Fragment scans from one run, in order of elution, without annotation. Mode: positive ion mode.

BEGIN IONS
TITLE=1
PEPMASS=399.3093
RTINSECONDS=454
106.0020 111
123.1151 238
125.0015 121
135.1196 177
140.1450 111
142.1643 144
175.1562 117
184.0703 243
199.1488 107
212.2015 115
229.0705 111
264.2624 220
275.2649 105
278.2793 142
284.2930 105
311.2935 195
319.1961 212
322.3537 121
337.1994 169
338.2101 111
340.2152 228
340.3913 121
341.1791 142
352.3767 115
357.2545 115
380.3823 206
381.3894 107
399.3093 999
END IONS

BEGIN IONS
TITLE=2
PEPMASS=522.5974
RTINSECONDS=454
155.0118 112
166.1073 110
167.0852 108
172.1021 182
184.0707 387
187.0403 110
196.1000 99
223.1224 106
224.0706 114
225.1280 112
228.0818 99
241.2418 97
250.1373 99
253.1236 124
264.2624 95
280.2011 100
285.2415 104
296.1684 108
307.0568 128
315.0715 97
337.2006 99
339.2955 99
376.3373 97
388.2109 95
425.3966 133
440.1519 102
503.2998 108
522.5983 999
END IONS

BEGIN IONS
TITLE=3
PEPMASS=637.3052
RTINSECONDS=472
147.1201 93
155.0136 205
184.0732 165
185.0771 89
204.0912 88
222.1405 82
239.1774 92
270.2745 88
279.2667 117
293.2403 77
308.2213 85
311.2966 86
329.1742 79
340.2591 86
349.2075 98
353.3264 82
368.2975 82
373.2354 82
393.0832 225
415.2085 83
469.1115 96
504.1295 86
525.1812 266
526.1851 142
527.1753 98
581.2410 999
582.2494 424
637.3078 184
END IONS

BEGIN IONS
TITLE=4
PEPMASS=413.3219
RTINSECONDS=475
99.0410 122
105.0675 148
107.0869 129
111.0838 120
114.0872 134
128.1076 143
129.0769 131
157.0124 122
160.1213 127
184.0766 231
189.0356 129
207.0697 136
260.1998 148
273.1614 131
285.1832 120
294.3136 180
295.1978 235
298.2733 323
301.1428 198
301.2187 127
313.2041 129
324.3224 208
331.2079 328
337.2063 233
351.2147 145
374.2692 125
394.3529 235
413.3219 999
END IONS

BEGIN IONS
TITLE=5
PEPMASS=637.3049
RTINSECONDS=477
104.1112 81
109.1023 90
137.1024 85
195.1379 80
247.0781 93
260.2350 88
268.2162 98
304.1999 81
304.2311 81
307.2332 128
337.0194 142
339.2943 190
339.3539 94
353.2706 310
354.2737 116
393.0895 214
414.2003 82
415.1638 93
469.1264 105
497.4033 81
525.1740 210
526.1786 127
581.2425 999
582.2415 174
583.2572 92
634.3588 81
635.4006 80
637.3062 328
END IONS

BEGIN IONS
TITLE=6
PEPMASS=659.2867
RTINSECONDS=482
119.0901 84
126.0527 84
130.0997 163
133.0983 90
142.0220 105
179.0715 93
185.1663 90
267.1200 148
275.1493 86
300.2498 84
301.1564 86
308.7658 100
323.1846 143
346.3104 84
349.3059 98
351.2573 83
354.2648 96
372.2910 87
378.3193 98
382.2644 86
397.2001 89
419.2037 86
475.1532 87
495.4102 112
506.3724 99
520.4957 114
640.3087 109
659.2885 999
END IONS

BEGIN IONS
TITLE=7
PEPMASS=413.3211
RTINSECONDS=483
109.0629 139
121.1040 182
125.0022 172
126.1420 146
130.1564 122
135.0803 160
143.1091 136
149.0262 182
149.1378 127
177.0926 143
184.0737 585
209.9804 155
227.2658 139
241.1923 139
254.2815 268
257.0541 143
264.2655 134
265.2655 134
275.1692 139
281.2302 175
287.2055 131
324.3232 124
339.2112 390
355.2175 155
365.2367 134
378.4032 129
394.4200 163
413.3214 999
END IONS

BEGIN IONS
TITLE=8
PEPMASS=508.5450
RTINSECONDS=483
102.0948 82
109.0297 91
117.0705 111
127.0859 109
155.0062 143
161.1315 97
179.0210 86
184.0682 92
201.0046 92
205.1575 80
238.1418 91
243.2094 99
248.7934 89
264.2642 85
281.1394 97
282.2812 86
293.1995 88
300.7531 109
339.2185 115
354.2612 82
357.2458 111
373.2853 94
411.3894 108
447.3250 86
467.3555 82
488.4573 94
506.3458 100
508.5432 999
END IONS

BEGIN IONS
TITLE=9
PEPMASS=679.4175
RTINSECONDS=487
133.0894 149
184.0733 505
185.0778 147
195.1215 137
264.2658 144
282.2816 156
283.2677 144
291.1916 159
292.2950 142
313.2783 202
319.1974 149
320.9849 137
321.2357 217
322.2433 154
323.1790 209
333.3136 173
335.1939 149
339.1896 156
349.2805 248
371.2452 144
378.2799 188
400.3050 185
525.1788 152
581.2421 152
582.2405 209
637.2983 294
638.3132 325
679.4142 999
END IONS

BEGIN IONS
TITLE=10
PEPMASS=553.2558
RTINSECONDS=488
104.1052 65
119.0837 113
133.0595 53
161.9578 50
165.1100 56
184.0735 116
206.0926 65
223.0630 53
223.0987 52
228.1869 65
239.2339 51
243.0565 49
253.1078 57
262.1758 50
264.2702 56
267.2698 48
270.1537 50
287.3135 52
296.1343 50
337.2080 65
339.2211 62
407.3073 50
409.3628 80
419.1831 118
420.1883 97
506.3621 57
516.3207 52
553.2549 999
END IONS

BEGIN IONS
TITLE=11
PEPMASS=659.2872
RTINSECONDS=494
118.0880 45
126.0604 61
130.0952 44
164.0007 41
165.0129 52
184.0750 50
236.0795 47
252.1788 51
256.1721 48
264.2685 107
272.3031 43
277.0687 52
307.9876 41
345.3126 48
347.2565 66
349.2579 47
376.3181 44
380.2734 50
385.2711 47
393.1854 45
397.2639 41
424.8356 42
435.2486 42
478.3221 47
520.5089 72
583.2477 52
638.3308 42
659.2896 999
END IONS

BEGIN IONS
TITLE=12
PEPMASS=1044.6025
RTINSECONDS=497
150.0873 58
179.1275 51
207.1535 52
220.1653 98
221.1736 999
222.1806 211
248.1575 60
250.1758 793
250.2164 70
251.1774 210
266.1688 313
278.2081 79
295.1661 108
342.7169 51
358.3101 58
362.3030 148
403.3372 76
405.2923 88
406.2935 95
407.2780 51
408.3082 701
409.3067 136
410.3157 96
449.1770 52
659.2839 141
660.2822 96
660.2914 69
662.3030 55
END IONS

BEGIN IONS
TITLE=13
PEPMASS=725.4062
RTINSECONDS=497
66.0508 156
120.9631 141
127.1465 145
146.9770 152
184.0722 999
185.0757 315
186.0761 145
187.0838 132
265.1001 152
305.2829 124
309.2763 122
335.1596 124
337.0993 230
337.2323 137
337.2728 256
361.2739 124
371.0727 137
390.2795 143
408.3211 152
426.3078 122
443.2646 169
548.2798 122
581.2442 154
637.3032 213
659.2852 195
660.2888 137
668.5005 165
722.5935 124
END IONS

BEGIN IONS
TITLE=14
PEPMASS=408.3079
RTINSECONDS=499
98.9857 210
106.0655 141
108.0412 155
113.0536 145
121.1053 172
124.9987 262
125.0976 145
136.0772 231
150.0881 186
164.1017 329
165.1108 143
178.1185 973
184.0726 999
191.9550 143
192.1317 169
206.1490 255
221.1713 217
233.1322 145
249.2140 203
250.1771 663
251.1845 141
262.1630 153
263.1520 148
264.2676 431
265.2715 148
266.1704 198
329.2791 148
406.3452 169
END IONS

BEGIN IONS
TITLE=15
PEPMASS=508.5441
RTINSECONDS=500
110.0743 31
111.1195 33
124.0863 34
175.0406 37
177.1087 35
179.0664 34
179.1036 30
183.0546 30
189.1588 34
197.0896 31
252.2650 32
255.2313 31
266.1758 35
282.2757 32
282.3042 37
284.2924 60
299.1627 31
305.2101 32
362.1700 31
392.3976 40
394.3256 37
395.2933 55
402.3718 35
463.5090 36
465.4412 34
469.3607 32
506.3682 35
508.5457 999
END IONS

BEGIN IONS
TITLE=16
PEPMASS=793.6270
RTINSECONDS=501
104.1092 46
121.9358 50
126.0550 55
169.0722 44
184.0734 999
185.0746 280
186.0741 64
204.0827 173
206.1481 58
220.1650 117
221.1729 583
222.1781 125
249.2016 104
250.1754 672
251.1793 130
252.1757 70
266.1715 155
294.1624 55
313.2746 54
340.2960 46
362.3004 175
365.3129 48
366.1315 56
406.2963 53
408.3047 161
606.5374 52
651.5351 61
790.6176 63
END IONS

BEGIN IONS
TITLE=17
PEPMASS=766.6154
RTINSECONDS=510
164.1073 50
184.0723 999
185.0744 77
186.0749 50
192.1342 60
206.1488 44
220.1644 77
221.1729 478
222.1767 143
249.1703 44
249.2082 40
250.1760 410
251.1801 61
266.1718 200
267.1726 44
362.3013 112
381.2999 65
406.2924 75
408.3079 140
623.4980 67
627.5339 112
END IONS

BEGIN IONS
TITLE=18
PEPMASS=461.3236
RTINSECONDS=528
125.0570 41
133.0960 42
141.0500 42
175.0535 56
184.0696 45
213.2479 45
223.1281 41
231.1208 39
254.2537 50
260.0682 44
274.2201 43
281.1766 40
296.1134 43
302.2095 45
313.1933 39
320.3436 54
386.3288 41
403.3178 51
405.2621 51
405.3073 51
421.2616 51
425.2900 39
428.3991 49
429.4077 46
435.7003 47
458.4251 39
459.3815 42
461.3223 999
END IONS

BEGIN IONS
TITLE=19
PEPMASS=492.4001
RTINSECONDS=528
120.0443 66
125.0970 90
135.1172 84
139.0668 66
143.0829 101
151.1130 72
153.1318 77
184.0723 82
208.1149 68
211.1341 116
220.1745 75
254.2467 108
255.1166 65
280.3006 73
286.3099 95
335.2574 75
371.2880 133
395.3441 75
413.3429 66
431.3184 102
433.3342 90
434.3196 77
445.2878 90
445.3676 69
449.3282 70
476.3889 88
489.4082 80
492.4005 999
END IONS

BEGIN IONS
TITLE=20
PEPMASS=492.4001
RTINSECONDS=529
123.1195 104
124.0853 106
155.0086 146
163.1463 116
176.1520 92
184.0720 134
193.0470 92
210.1907 102
212.1579 142
237.0883 132
244.2489 96
251.2451 98
254.2473 94
254.2854 128
255.2469 86
264.2687 120
266.1288 126
267.1526 88
280.3007 118
320.2227 96
370.2036 104
371.2863 88
395.3640 102
431.3111 130
431.3461 146
432.3087 120
435.2814 122
492.4053 999
END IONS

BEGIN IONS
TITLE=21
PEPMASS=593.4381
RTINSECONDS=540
104.1076 119
109.1003 129
110.0596 131
113.1360 117
124.0864 125
125.0882 115
133.0853 379
135.1242 143
137.1374 123
155.1019 143
166.0923 123
215.0605 117
225.1163 125
286.3016 131
291.1133 117
313.2701 187
314.2746 165
411.3824 350
418.3295 151
471.3433 163
473.3857 121
528.4836 127
531.3942 153
533.4179 117
534.4056 349
591.3856 143
591.5004 284
593.4390 999
END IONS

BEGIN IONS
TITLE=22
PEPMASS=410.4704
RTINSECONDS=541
107.0874 72
111.0273 52
121.0615 52
121.1019 62
125.1261 58
139.0717 64
144.0167 52
149.1282 58
151.1523 79
156.1021 55
161.0383 64
185.1881 64
186.2199 83
197.1816 73
201.1597 70
209.0798 52
228.0938 64
253.1932 66
262.2530 59
264.2689 57
275.1693 51
276.1595 55
301.1947 60
323.2272 67
341.2406 54
366.3661 60
368.3130 64
410.4716 999
END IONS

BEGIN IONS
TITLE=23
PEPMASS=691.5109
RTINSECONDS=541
109.0817 115
109.1014 138
155.0062 136
165.0793 117
177.1641 128
184.0725 480
211.2049 138
220.0892 121
223.0898 130
237.2293 121
265.2490 132
286.3102 164
292.1963 117
367.3218 113
379.2779 115
393.3402 179
403.3691 119
406.3261 128
465.4067 140
526.8945 136
549.4882 999
550.4937 451
551.4989 332
688.3931 113
689.4687 176
689.5389 151
689.6738 145
691.5203 159
END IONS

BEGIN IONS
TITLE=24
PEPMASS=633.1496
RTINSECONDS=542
123.1195 217
125.0815 180
125.1082 202
163.0905 195
164.0064 369
216.0703 240
217.1528 186
219.2141 180
243.0451 180
259.2195 208
271.2248 192
283.0423 186
285.2817 227
301.0565 271
329.2314 202
351.2594 202
356.0724 255
356.1007 205
357.0659 280
358.0741 343
375.0772 183
421.3231 287
432.0857 328
439.1389 189
493.4397 192
520.3802 186
521.3102 186
633.1525 999
END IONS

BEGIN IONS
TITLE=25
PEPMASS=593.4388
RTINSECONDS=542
109.1045 126
115.0877 221
124.0921 112
144.0792 129
147.0670 120
151.1498 116
154.0597 152
184.0805 169
210.1792 160
237.1190 135
251.1286 110
260.0523 122
266.1075 114
301.1462 116
313.2688 179
323.2692 209
324.2663 209
340.2878 112
341.2758 145
359.2965 110
393.2956 116
411.3798 228
433.2103 139
460.3640 124
533.4153 542
591.3840 181
591.6056 114
593.4351 999
END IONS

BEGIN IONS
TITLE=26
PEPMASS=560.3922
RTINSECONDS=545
52.9697 203
111.1216 232
133.0664 190
151.0703 206
153.1655 229
163.1465 197
179.0680 287
194.9966 197
197.0789 606
217.1940 197
251.1824 210
264.2690 210
271.2331 203
277.1482 255
282.2815 187
285.2350 197
299.2762 187
305.2240 277
367.3219 213
391.2067 293
448.2643 226
500.3688 239
501.3631 222
503.3366 235
558.3846 380
558.4554 245
558.5118 190
560.3930 999
END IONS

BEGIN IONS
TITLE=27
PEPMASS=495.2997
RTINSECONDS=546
111.1195 212
117.1029 97
138.1340 118
147.1202 116
154.0845 104
167.1058 99
195.1159 97
209.1858 99
239.1069 96
254.2501 166
255.2364 92
259.1077 106
282.2715 92
287.3001 92
362.2052 121
373.3111 141
391.4334 101
422.3997 104
424.3974 92
433.3256 178
434.3534 96
448.3855 91
490.3487 124
492.4081 554
492.4727 111
493.3289 144
493.4071 567
495.3003 999
END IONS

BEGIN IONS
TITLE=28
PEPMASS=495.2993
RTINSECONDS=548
109.0991 53
121.0615 43
125.1282 43
129.0588 61
133.0617 64
140.0674 62
144.0763 54
168.1171 54
170.1284 42
237.1129 45
240.2715 42
244.2610 76
254.2474 74
268.1935 51
268.2953 46
272.2665 86
293.2097 42
294.1772 50
324.2839 43
363.1768 43
396.3055 44
423.4108 50
433.3322 105
457.3164 51
478.5276 45
492.4028 252
493.4001 242
495.2976 999
END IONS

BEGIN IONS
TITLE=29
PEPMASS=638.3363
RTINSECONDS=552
159.0798 145
166.1179 150
169.1472 154
215.1382 446
234.1530 168
264.2690 156
271.2049 406
272.2079 265
279.1102 412
279.1472 150
281.1536 161
286.3070 159
295.1567 150
335.1341 165
335.1800 254
339.2862 190
362.3212 152
453.1190 347
477.3183 165
478.3526 174
503.2731 145
509.1862 999
510.1942 315
529.2013 165
565.2459 809
566.2555 281
621.3114 449
622.3114 274
END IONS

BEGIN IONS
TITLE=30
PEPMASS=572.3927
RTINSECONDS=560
93.0743 66
97.1040 58
119.0490 62
121.0637 66
166.0948 64
174.1239 63
175.1116 74
202.1209 82
220.1340 72
237.1558 66
248.1274 306
249.1323 102
254.2483 62
266.1371 327
268.2652 56
286.3069 77
288.1105 97
288.2003 61
348.1447 78
400.2497 183
460.2638 160
461.2669 133
512.3712 107
530.4230 57
530.5311 118
569.5779 97
570.4230 72
572.3911 999
END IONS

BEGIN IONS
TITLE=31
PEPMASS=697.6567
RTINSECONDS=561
109.1003 53
112.1170 59
132.1003 68
138.0561 84
155.1449 76
174.1459 59
184.0723 193
223.1699 53
286.3070 68
287.3135 54
289.2914 53
337.2664 56
338.2894 55
339.1857 55
339.3542 64
360.2657 90
360.3228 999
361.3282 346
372.1648 53
379.3282 66
397.3752 55
413.2545 60
413.2828 58
445.2715 59
541.3799 57
694.6268 73
695.5357 66
695.6538 63
END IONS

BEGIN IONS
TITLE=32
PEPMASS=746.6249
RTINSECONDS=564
138.0646 200
151.0706 42
184.0724 999
185.0765 53
207.1328 80
222.1581 326
223.1591 45
249.1474 49
251.1606 378
252.1641 84
267.1548 127
360.3218 138
363.2845 60
407.2747 65
409.2936 75
603.5372 53
END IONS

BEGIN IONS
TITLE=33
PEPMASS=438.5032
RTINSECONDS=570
93.0724 45
95.0864 47
109.0992 45
117.0900 37
123.1130 34
132.1015 208
135.1220 52
153.1237 41
179.1409 52
186.2229 37
207.2071 34
212.1639 34
214.2480 60
221.1108 40
235.1733 48
242.2216 34
246.1480 42
289.1394 40
295.2046 39
351.1479 34
363.3134 50
373.7005 34
394.3176 45
401.2599 43
421.3568 34
421.4131 46
436.4273 37
438.5026 999
END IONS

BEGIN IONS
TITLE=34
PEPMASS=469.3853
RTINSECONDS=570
96.0842 74
105.0729 75
135.1196 76
163.1465 68
226.2532 148
240.2727 186
241.2141 138
244.2684 75
253.2122 71
253.2597 68
254.2817 84
255.2862 81
258.2764 68
259.2805 77
281.3070 80
284.3024 88
322.3447 246
323.3492 189
326.3026 311
327.3083 94
356.6526 75
368.3522 121
425.3734 73
426.3777 82
450.4283 98
467.3473 69
467.5246 107
469.3860 999
END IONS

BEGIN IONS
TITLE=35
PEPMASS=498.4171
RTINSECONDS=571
95.0879 112
98.0977 80
121.1010 76
122.1137 76
125.0944 74
126.1310 78
133.0825 77
210.1160 84
244.2630 217
253.2693 81
254.2463 999
254.2852 175
255.2502 276
259.2742 81
270.2715 83
271.3281 88
272.2577 241
272.2941 214
273.2596 127
294.3139 76
300.2124 92
424.3743 180
425.3869 91
455.3495 80
477.4773 87
478.4747 109
478.5411 164
496.5426 673
END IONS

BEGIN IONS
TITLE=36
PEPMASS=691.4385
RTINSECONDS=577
165.1149 150
184.0729 379
204.1280 167
239.2403 141
249.1854 134
251.0900 189
253.0969 169
269.1047 175
295.2384 141
307.1541 132
319.2878 134
325.1570 321
413.2743 156
439.5079 141
549.4905 555
550.4900 292
551.5028 795
553.5611 156
595.3342 128
630.5842 132
632.4185 180
633.4128 254
687.5853 145
688.4774 390
688.6776 208
689.4870 234
689.6769 141
691.4383 999
END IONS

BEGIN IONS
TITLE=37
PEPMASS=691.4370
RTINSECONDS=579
109.1043 106
183.0407 96
184.0720 125
185.0759 116
187.0754 114
241.2002 122
242.2119 106
249.2135 138
251.0908 280
252.0901 168
269.1020 181
286.2391 106
308.1390 102
409.1944 98
414.2769 99
416.2781 96
549.2056 122
549.4867 238
550.4892 96
551.4984 286
552.5140 190
580.3543 99
598.4421 98
628.5288 104
688.4673 169
689.4805 179
689.5775 150
691.4410 999
END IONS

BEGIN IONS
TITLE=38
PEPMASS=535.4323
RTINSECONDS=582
178.1710 70
195.1437 77
225.0985 66
226.2482 83
254.2493 66
264.2657 85
270.3159 144
282.2791 337
283.2799 136
283.3064 96
284.2520 85
397.3670 70
413.3394 80
413.4001 73
415.3908 104
473.3592 415
474.3621 139
474.4028 106
475.4114 592
476.1422 71
476.4108 259
476.4763 79
489.3455 73
492.5527 182
520.5844 126
532.3936 69
533.4042 197
535.4308 999
END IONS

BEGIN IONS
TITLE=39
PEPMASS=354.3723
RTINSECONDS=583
88.0785 87
93.0724 89
95.0883 84
96.0783 80
98.9837 155
124.9527 80
125.0004 319
126.1242 75
130.1257 73
144.1422 70
150.1081 90
153.1212 70
166.0598 73
170.0637 79
172.1679 85
184.0722 999
184.8177 88
185.0739 70
187.1491 75
223.9814 93
264.2702 325
265.2715 192
266.2714 82
284.2940 586
285.2934 101
297.2540 73
312.3218 87
354.3730 798
END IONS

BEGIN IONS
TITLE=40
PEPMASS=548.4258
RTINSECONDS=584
95.0873 90
120.0511 84
134.1118 78
173.1339 67
195.0716 85
210.1863 122
211.0940 78
224.2464 72
227.2085 129
255.2822 89
258.1839 72
267.1985 78
282.2795 999
283.2857 184
284.2896 84
298.3416 73
345.3055 80
372.3492 94
428.3595 77
433.3239 80
487.3737 333
488.3817 113
489.3906 272
506.4382 85
545.4565 86
545.5790 91
546.4136 110
548.4286 599
END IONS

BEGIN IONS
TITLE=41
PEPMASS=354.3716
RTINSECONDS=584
95.0896 96
97.1040 88
98.9848 77
102.0929 138
107.0834 149
111.0797 87
124.1142 82
124.9996 375
130.1209 74
151.1084 75
158.1529 70
158.9614 68
184.0718 999
184.1071 80
185.0757 82
189.0768 93
204.0999 68
264.2141 75
264.2681 544
265.2697 184
266.2765 98
268.3045 104
284.2950 301
285.3002 104
294.1434 70
296.1481 98
321.3412 81
354.3722 301
END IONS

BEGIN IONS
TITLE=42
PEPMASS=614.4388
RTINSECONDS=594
104.1153 158
109.1045 122
123.1196 131
151.1499 120
169.1627 114
192.0734 123
205.1320 114
241.1925 167
261.2657 131
267.0847 114
276.1199 112
285.2249 131
326.0082 120
329.0951 112
331.1786 110
347.2733 182
353.1810 110
356.2961 112
373.3316 122
387.3185 108
401.4033 142
402.4155 114
427.3634 116
502.3153 237
573.4084 108
612.5535 142
612.6430 213
614.4412 999
END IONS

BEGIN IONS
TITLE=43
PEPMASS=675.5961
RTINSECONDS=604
113.0978 190
116.0789 160
125.1349 155
135.0086 179
166.0959 334
166.1383 208
179.9798 195
184.0717 393
191.1789 168
221.1402 158
264.2655 190
269.2199 158
292.2968 240
309.2044 192
311.2638 232
348.0440 187
363.1956 184
613.4357 323
613.5147 192
614.5480 200
615.4980 235
617.5084 460
672.4803 347
672.9503 171
673.4839 393
673.5263 182
673.5709 427
675.5989 999
END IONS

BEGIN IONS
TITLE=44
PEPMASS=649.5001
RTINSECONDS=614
112.0959 94
130.0997 82
137.0660 155
182.0499 82
252.2678 257
262.2552 332
264.2681 455
265.2664 86
280.2587 122
282.2816 98
329.0949 86
337.2735 95
339.2808 141
351.3026 100
377.3121 174
378.3143 117
430.7272 98
523.5320 96
527.4076 96
535.3240 152
587.4232 157
588.4207 98
589.4822 285
646.6107 109
647.4529 999
647.5158 306
647.5544 554
649.5014 791
END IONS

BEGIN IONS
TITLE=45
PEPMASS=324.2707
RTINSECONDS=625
66.0411 66
93.0704 59
99.0271 79
100.0166 51
109.1023 62
112.0165 70
116.0516 66
126.0348 67
161.0885 58
181.1229 63
198.1093 66
206.0895 74
209.1199 68
213.0999 50
217.0560 60
237.1403 67
238.1669 60
252.1502 54
253.1423 43
262.2559 60
265.1127 75
268.1803 59
282.3178 52
292.2912 38
299.0591 42
306.1341 71
322.2999 70
324.2690 999
END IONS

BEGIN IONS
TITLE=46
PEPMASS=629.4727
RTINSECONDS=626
97.1019 159
105.0707 152
150.0982 124
153.0921 136
176.0781 127
177.0925 134
237.1586 152
261.0822 131
280.2607 127
287.3199 161
303.3198 163
317.2029 198
318.2182 235
319.1989 170
327.2436 150
351.2523 145
351.3012 122
352.2881 186
353.2842 203
375.1886 147
404.4393 129
405.3113 129
441.4160 163
571.4611 131
627.5415 138
627.5692 150
627.9062 163
629.4751 999
END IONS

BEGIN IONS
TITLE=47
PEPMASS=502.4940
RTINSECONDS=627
123.1192 112
133.0866 82
134.0676 91
134.9968 93
162.0509 88
169.1208 97
173.1280 91
193.1902 72
233.8939 83
242.9237 85
252.2065 88
258.9373 91
268.3035 105
282.3140 69
315.1588 88
335.2168 69
351.1914 75
395.3078 74
419.1337 90
443.3871 78
444.3793 93
457.3587 93
457.4187 83
462.4213 72
483.3730 85
499.4126 83
500.5153 163
502.4981 999
END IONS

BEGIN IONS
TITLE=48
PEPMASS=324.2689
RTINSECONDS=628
95.0856 60
99.0130 40
101.0468 46
107.0871 46
137.1370 58
156.0842 62
159.0486 60
161.1084 65
161.1261 68
162.1039 50
163.1104 69
180.0780 58
202.0963 40
212.2357 41
226.1399 81
240.1278 50
249.9732 38
253.1767 49
265.1122 28
267.2203 53
280.2968 38
283.1262 40
286.3128 97
294.1117 81
298.0522 25
322.1815 47
322.3029 54
324.2701 999
END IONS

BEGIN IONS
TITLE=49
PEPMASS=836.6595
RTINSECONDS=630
103.0756 146
184.0728 212
185.0829 131
213.1063 131
226.9638 129
264.2887 188
281.2908 109
286.3141 111
291.1172 120
294.1915 129
300.1576 131
328.1435 118
333.4119 140
346.1659 210
347.1488 109
347.1815 142
355.1361 114
361.2820 111
364.1828 140
364.2542 164
406.1906 208
424.1933 111
483.5194 135
619.4783 133
662.6316 131
711.4998 118
741.4386 111
836.6520 999
END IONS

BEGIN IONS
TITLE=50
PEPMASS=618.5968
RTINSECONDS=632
136.0639 177
136.0927 172
141.0666 151
177.1666 200
264.2661 179
286.3080 244
307.3092 602
308.2940 727
309.2926 367
325.3210 367
326.3212 270
335.3384 211
336.3282 999
353.3501 569
354.3641 209
419.4033 156
472.3841 160
497.4359 202
556.5680 149
557.4543 160
559.5020 156
563.4550 188
577.6714 149
613.6622 184
615.5699 616
616.4875 441
616.5681 959
618.5883 518
END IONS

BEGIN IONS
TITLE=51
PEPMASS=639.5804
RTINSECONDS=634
135.1173 63
137.1328 68
183.1702 63
184.1750 71
202.0686 67
206.2011 69
207.0726 72
210.1275 66
219.1377 64
252.2631 66
264.2627 148
265.2716 64
277.2188 62
308.2842 69
334.3122 68
336.3580 63
343.3502 69
345.2166 81
405.3839 62
495.4381 94
496.4395 99
496.4707 66
522.5322 63
546.4892 67
637.4989 84
637.5247 91
637.6174 107
639.5828 999
END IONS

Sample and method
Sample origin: Homo sapiens
Instrument: maXis
Clinical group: cystic fibrosis
Treatment: culture in medium at set pH
Dose: pH 8
Material: cystic fibrosis sputum
Study: WinCF pH Experiment Dec 2015
